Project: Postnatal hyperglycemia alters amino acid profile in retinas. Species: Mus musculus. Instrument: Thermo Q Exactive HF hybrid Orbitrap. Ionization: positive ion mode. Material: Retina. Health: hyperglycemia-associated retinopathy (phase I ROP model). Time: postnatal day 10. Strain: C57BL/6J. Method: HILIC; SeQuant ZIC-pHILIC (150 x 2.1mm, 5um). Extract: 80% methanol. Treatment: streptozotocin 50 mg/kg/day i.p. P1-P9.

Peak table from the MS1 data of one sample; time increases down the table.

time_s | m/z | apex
455 | 206.1018 | 2.2e5
455 | 388.1349 | 1.9e5
455 | 160.0968 | 1.8e5
455 | 204.3330 | 1.6e5
455 | 203.3182 | 1.6e5
455 | 204.9321 | 1.4e5
455 | 137.1614 | 9.8e4
455 | 136.9295 | 7.3e4
457 | 205.0728 | 3.9e5
457 | 136.9874 | 1.7e5
457 | 226.1927 | 1.0e5
457 | 904.7672 | 9.2e4
457 | 259.0923 | 8.6e4
457 | 174.0761 | 8.1e4
457 | 203.3248 | 7.6e4
457 | 545.1550 | 6.9e4
457 | 536.9449 | 6.9e4
457 | 102.0913 | 6.7e4
457 | 69.8121 | 5.6e4
457 | 69.8128 | 5.4e4
458 | 204.2819 | 4.6e5
458 | 203.9635 | 4.5e5
458 | 168.0898 | 2.9e5
458 | 202.1184 | 2.9e5
458 | 94.0406 | 1.6e5
458 | 130.0769 | 1.1e5
458 | 186.1125 | 9.9e4
458 | 344.1634 | 7.0e4
458 | 126.0552 | 6.8e4
458 | 115.4032 | 6.4e4
458 | 876.7213 | 5.2e4
459 | 372.1512 | 4.4e5
459 | 269.3270 | 1.5e5
459 | 144.0655 | 1.5e5
459 | 628.3140 | 1.1e5
459 | 461.6180 | 1.0e5
459 | 279.2494 | 1.0e5
459 | 160.0616 | 9.8e4
459 | 463.1605 | 9.3e4
459 | 78.2669 | 7.5e4
459 | 88.3561 | 6.9e4
459 | 537.3954 | 6.8e4
459 | 137.4908 | 6.3e4
461 | 300.1202 | 4.5e5
461 | 119.0354 | 4.2e5
461 | 198.1963 | 1.9e5
461 | 163.0730 | 1.6e5
461 | 100.1125 | 1.2e5
461 | 269.2469 | 1.0e5
461 | 461.6241 | 1.0e5
461 | 373.1636 | 9.2e4
461 | 214.0991 | 8.9e4
461 | 628.3221 | 8.9e4
461 | 184.0629 | 7.4e4
461 | 100.5295 | 6.9e4
461 | 172.0798 | 5.6e4
462 | 380.1308 | 1.9e5
462 | 222.7983 | 1.7e5
462 | 904.7833 | 8.8e4
462 | 133.8416 | 8.0e4
462 | 540.1776 | 6.6e4
464 | 321.2018 | 3.4e5
464 | 480.1758 | 1.8e5
464 | 118.1780 | 1.5e5
464 | 117.1027 | 1.2e5
464 | 386.1669 | 7.4e4
464 | 276.1075 | 6.4e4
465 | 314.1454 | 2.3e5
465 | 130.0864 | 1.9e5
465 | 356.1561 | 1.7e5
465 | 279.2528 | 7.8e4
465 | 115.4048 | 6.6e4
466 | 575.1248 | 2.5e5
466 | 373.0614 | 1.8e5
466 | 106.0867 | 1.5e5
466 | 353.4285 | 9.8e4
466 | 186.9364 | 8.3e4
466 | 111.0557 | 6.2e4
466 | 443.7299 | 4.7e4
468 | 119.1129 | 2.8e5
468 | 320.1811 | 2.3e5
468 | 69.0706 | 1.5e5
468 | 91.1075 | 9.7e4
468 | 120.0864 | 8.1e4
468 | 157.0776 | 7.0e4
468 | 92.1267 | 5.2e4
469 | 132.1299 | 3.8e5
469 | 138.1155 | 3.7e5
469 | 502.1579 | 2.7e5
469 | 117.7348 | 1.5e5
471 | 117.7322 | 2.7e5
471 | 313.0516 | 2.0e5
471 | 139.0893 | 1.7e5
471 | 140.0680 | 1.3e5
471 | 343.1896 | 1.1e5
471 | 479.1496 | 9.7e4
471 | 581.1330 | 9.4e4
471 | 327.1985 | 9.0e4
471 | 290.9797 | 6.7e4
471 | 427.1090 | 5.2e4
472 | 172.0603 | 3.1e5
472 | 211.0687 | 2.9e5
472 | 86.0825 | 1.4e5
472 | 115.0869 | 6.8e4
472 | 70.0658 | 5.9e4
473 | 257.1467 | 3.9e5
473 | 236.1682 | 1.3e5
473 | 280.1387 | 1.2e5
473 | 279.2492 | 6.7e4
475 | 118.0405 | 4.4e5
475 | 418.1389 | 3.1e5
475 | 150.0245 | 3.0e5
475 | 127.0727 | 1.4e5
475 | 118.4397 | 1.3e5
475 | 117.7341 | 1.2e5
475 | 292.0671 | 8.5e4
475 | 279.1142 | 7.7e4
475 | 424.1528 | 6.9e4
475 | 88.3570 | 5.1e4
476 | 118.1325 | 4.6e5
476 | 495.1597 | 2.1e5
476 | 278.6124 | 1.3e5
476 | 393.1763 | 9.8e4
476 | 338.1376 | 9.7e4
476 | 207.1000 | 8.7e4
476 | 236.1125 | 6.6e4
476 | 291.1603 | 6.3e4
476 | 249.1463 | 4.7e4
478 | 201.0868 | 2.4e5
478 | 194.0220 | 1.2e5
478 | 248.0785 | 9.0e4
478 | 193.0947 | 5.0e4
479 | 139.0200 | 3.2e5
479 | 175.0711 | 1.8e5
479 | 500.7516 | 6.6e4
481 | 106.0503 | 2.6e5
481 | 194.0842 | 1.3e5
481 | 227.0636 | 1.1e5
481 | 250.0641 | 1.0e5
481 | 105.0428 | 8.2e4
481 | 192.0239 | 6.0e4
481 | 228.0351 | 4.5e4
481 | 135.0352 | 4.4e4
482 | 139.0209 | 4.3e5
482 | 139.0802 | 4.2e5
482 | 129.1023 | 3.7e5
482 | 130.0652 | 1.8e5
482 | 95.0610 | 1.6e5
482 | 180.0767 | 1.1e5
482 | 190.0743 | 9.6e4
482 | 174.1235 | 8.6e4
482 | 244.0562 | 6.9e4
482 | 283.0741 | 6.0e4
482 | 348.1696 | 5.8e4
482 | 207.0971 | 4.8e4
482 | 332.1635 | 4.0e4
482 | 104.1074 | 3.9e4
484 | 205.1484 | 4.7e5
484 | 156.1068 | 2.5e5
484 | 140.0472 | 2.2e5
484 | 204.9364 | 1.3e5
484 | 214.0990 | 7.5e4
484 | 169.0582 | 7.4e4
485 | 203.1388 | 3.6e5
485 | 151.0553 | 2.3e5
485 | 107.0659 | 1.4e5
485 | 361.1458 | 1.3e5
485 | 134.0313 | 9.3e4
485 | 117.0576 | 9.2e4
485 | 212.1500 | 8.6e4
485 | 140.0445 | 8.5e4
485 | 91.0403 | 6.1e4
485 | 152.0199 | 5.7e4
485 | 291.1004 | 5.0e4
485 | 166.0533 | 4.4e4
486 | 431.1688 | 4.2e5
486 | 176.1280 | 3.6e5
486 | 416.1847 | 3.3e5
486 | 261.1442 | 2.7e5
486 | 161.0919 | 2.7e5
486 | 93.0453 | 1.9e5
486 | 143.0729 | 1.5e5
486 | 157.0712 | 1.4e5
486 | 354.1477 | 1.4e5
486 | 301.1706 | 1.1e5
486 | 142.0651 | 1.1e5
486 | 191.0845 | 9.7e4
486 | 317.1105 | 9.0e4
486 | 114.0553 | 8.1e4
486 | 230.0954 | 7.5e4
486 | 601.3348 | 7.4e4
486 | 235.0801 | 7.0e4
486 | 115.0546 | 6.5e4
486 | 253.0063 | 5.9e4
486 | 453.1508 | 5.9e4
486 | 74.0607 | 5.1e4
486 | 341.1355 | 5.0e4
486 | 296.1261 | 5.0e4
486 | 475.1329 | 4.9e4
486 | 327.1659 | 4.7e4
